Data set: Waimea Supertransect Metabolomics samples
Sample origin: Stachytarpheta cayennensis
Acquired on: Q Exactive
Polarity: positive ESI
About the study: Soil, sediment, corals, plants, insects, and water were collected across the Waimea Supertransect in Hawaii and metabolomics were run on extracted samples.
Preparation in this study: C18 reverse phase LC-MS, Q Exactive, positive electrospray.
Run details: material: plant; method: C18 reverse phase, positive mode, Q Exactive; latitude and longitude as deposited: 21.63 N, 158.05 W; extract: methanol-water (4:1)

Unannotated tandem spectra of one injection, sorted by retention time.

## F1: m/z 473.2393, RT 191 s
vs, > 60 % at m/z 473.2422.
m, 5–25 % at m/z 140.0681, 141.0717, 295.1888, 311.1843, 455.2255.
w, ≤ 5 % at m/z 126.0520, 138.0332, 147.1176, 164.8531, 189.1281, 194.9503, 219.0175, 237.0281, 251.0237, 263.0876, 265.0399, 277.1029, 293.1745, 325.0630.

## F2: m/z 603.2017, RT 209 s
vs, > 60 % at m/z 603.2002.
m, 5–25 % at m/z 361.0892, 425.2503, 441.1543.
w, ≤ 5 % at m/z 164.0705, 168.1684, 177.0538, 185.0423, 195.0657, 203.0524, 217.0469, 222.0444, 259.0947, 289.0685, 309.0951, 379.0988, 415.8303, 423.2348, 425.1212, 440.1438, 505.4241, 527.4658.

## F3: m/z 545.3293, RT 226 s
vs, > 60 % at m/z 545.3283.
s, 25–60 % at m/z 371.1671.
m, 5–25 % at m/z 383.1672, 455.2242.
w, ≤ 5 % at m/z 81.0704, 85.0290, 93.0700, 107.0860, 123.1168, 127.0398, 209.1152, 215.0533, 353.1550, 365.2698, 383.2730, 429.1711, 515.3198, 527.2104.

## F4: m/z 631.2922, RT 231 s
vs, > 60 % at m/z 631.2919.
m, 5–25 % at m/z 85.0292, 150.9997, 177.0550, 201.0373, 261.1831, 332.3997, 405.2259, 407.2414, 423.2348, 437.2539, 453.2485, 455.2253, 581.2518, 599.2682.

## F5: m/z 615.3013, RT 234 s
vs, > 60 % at m/z 615.2991.
s, 25–60 % at m/z 437.2506.
m, 5–25 % at m/z 405.2238, 435.2358, 583.2770.
w, ≤ 5 % at m/z 104.9007, 161.1329, 201.0377, 203.0534, 311.3221, 359.2076, 403.2103, 407.2425, 421.2197, 426.8083, 465.2477, 483.1541, 488.2945.

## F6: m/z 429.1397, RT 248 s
vs, > 60 % at m/z 429.1367.
s, 25–60 % at m/z 191.0703.
m, 5–25 % at m/z 159.0441, 175.0390, 189.0547, 190.0629, 217.0482, 365.1036.
w, ≤ 5 % at m/z 95.0503, 109.1011, 131.0497, 207.0658, 221.0807, 249.0735, 258.2855, 335.1925, 347.0933, 397.1302.

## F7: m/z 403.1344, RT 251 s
vs, > 60 % at m/z 229.0809.
s, 25–60 % at m/z 161.0186.
m, 5–25 % at m/z 163.0755, 164.0789, 243.0962, 287.0851, 341.1332.
w, ≤ 5 % at m/z 133.0239, 147.0393, 181.0858, 182.0895, 215.1021, 301.1074, 313.1370, 396.3812, 403.1314.

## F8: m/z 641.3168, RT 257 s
vs, > 60 % at m/z 641.3162.
m, 5–25 % at m/z 109.1017, 413.1787, 469.2061.
w, ≤ 5 % at m/z 97.0288.

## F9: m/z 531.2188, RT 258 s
vs, > 60 % at m/z 445.2164.
s, 25–60 % at m/z 405.2244, 487.2275, 531.2194.
m, 5–25 % at m/z 91.9462, 104.9931, 122.0500, 156.9856, 283.1644, 323.0029, 323.1488, 499.1893, 524.1833.

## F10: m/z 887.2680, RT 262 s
vs, > 60 % at m/z 229.0469, 437.1201, 455.1315.
s, 25–60 % at m/z 405.0935.
m, 5–25 % at m/z 197.0215, 198.0282, 199.0369, 231.0638, 271.0631, 373.0694, 377.0997, 527.3214, 617.0093, 797.4376.
w, ≤ 5 % at m/z 78.0676, 255.2806, 317.2033.

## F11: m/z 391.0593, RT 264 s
vs, > 60 % at m/z 149.0233, 327.0173, 345.0280.
m, 5–25 % at m/z 167.0341, 309.0071, 350.0346, 363.0374.
w, ≤ 5 % at m/z 163.0756, 368.0448.

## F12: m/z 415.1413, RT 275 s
vs, > 60 % at m/z 191.0701.
s, 25–60 % at m/z 159.0440.
m, 5–25 % at m/z 131.0492, 189.0544, 190.0623, 257.0441, 339.0498, 365.1017, 397.1283.
w, ≤ 5 % at m/z 119.0856, 175.0386, 207.0653, 270.0525, 277.0869, 286.0469, 287.0562, 305.0823, 313.0703, 415.1365.
